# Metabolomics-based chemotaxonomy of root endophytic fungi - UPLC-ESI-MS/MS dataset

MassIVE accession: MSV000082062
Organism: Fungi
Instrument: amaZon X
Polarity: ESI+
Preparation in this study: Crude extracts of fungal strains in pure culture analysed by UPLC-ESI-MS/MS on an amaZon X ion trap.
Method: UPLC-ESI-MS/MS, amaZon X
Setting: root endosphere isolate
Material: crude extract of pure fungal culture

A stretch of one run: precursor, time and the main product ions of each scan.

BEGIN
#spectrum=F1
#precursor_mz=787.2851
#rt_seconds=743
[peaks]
[489.206,766]
[490.207,357]
[529.170,596]
[530.195,292]
[531.278,841]
[532.183,514]
[613.425,840]
[614.425,376]
[615.476,999]
[616.457,324]
END

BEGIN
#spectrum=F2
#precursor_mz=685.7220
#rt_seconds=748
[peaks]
[453.052,147]
[455.082,263]
[495.124,146]
[621.338,132]
[631.305,270]
[649.373,376]
[650.338,223]
[666.606,527]
[667.338,999]
[668.329,500]
END

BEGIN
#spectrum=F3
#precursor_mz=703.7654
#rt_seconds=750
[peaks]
[399.008,80]
[471.139,102]
[511.098,75]
[649.311,80]
[657.436,75]
[667.330,356]
[668.349,132]
[685.376,999]
[686.339,294]
[687.337,71]
END

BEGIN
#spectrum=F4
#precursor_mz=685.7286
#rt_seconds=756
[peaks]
[283.139,40]
[639.297,36]
[648.536,150]
[649.279,94]
[649.519,75]
[666.644,999]
[667.662,642]
[668.432,125]
[668.669,64]
[669.539,47]
END

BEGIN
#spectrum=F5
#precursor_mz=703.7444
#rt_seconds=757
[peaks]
[447.242,215]
[475.294,289]
[501.003,274]
[558.273,210]
[604.221,235]
[667.362,405]
[668.264,365]
[685.406,999]
[686.374,734]
[687.305,213]
END

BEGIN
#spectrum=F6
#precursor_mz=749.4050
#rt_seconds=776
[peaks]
[393.147,428]
[424.366,377]
[491.096,447]
[687.491,381]
[703.428,477]
[709.332,483]
[717.461,382]
[731.500,999]
[732.507,623]
[747.586,626]
END

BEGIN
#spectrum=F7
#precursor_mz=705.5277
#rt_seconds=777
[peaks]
[269.108,372]
[449.928,426]
[463.147,410]
[486.953,546]
[669.227,539]
[670.357,504]
[676.307,435]
[687.413,978]
[689.336,999]
[703.541,883]
END

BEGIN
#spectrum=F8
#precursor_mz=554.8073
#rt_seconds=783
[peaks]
[270.053,353]
[283.139,938]
[298.187,726]
[311.094,999]
[312.092,280]
[322.928,312]
[424.866,299]
[455.178,384]
[495.218,367]
[539.211,227]
END

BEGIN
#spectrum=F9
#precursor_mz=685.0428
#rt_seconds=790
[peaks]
[282.105,46]
[630.474,36]
[631.686,30]
[648.369,47]
[648.566,60]
[649.724,46]
[666.596,999]
[667.591,543]
[668.534,165]
[668.708,31]
END

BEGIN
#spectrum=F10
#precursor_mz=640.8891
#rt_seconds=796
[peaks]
[283.135,999]
[284.069,288]
[311.269,114]
[321.022,198]
[437.022,81]
[450.713,291]
[495.209,90]
[564.240,151]
[594.147,123]
[622.356,185]
END

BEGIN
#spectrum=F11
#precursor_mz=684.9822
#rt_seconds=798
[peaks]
[282.123,21]
[384.150,40]
[638.389,27]
[648.566,78]
[649.437,30]
[649.639,32]
[666.599,999]
[667.559,526]
[668.588,129]
[683.327,24]
END

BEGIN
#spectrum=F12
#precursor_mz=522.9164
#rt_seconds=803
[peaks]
[255.990,25]
[270.233,694]
[271.174,84]
[272.115,60]
[296.260,45]
[298.192,999]
[299.207,223]
[300.272,32]
[354.991,24]
END
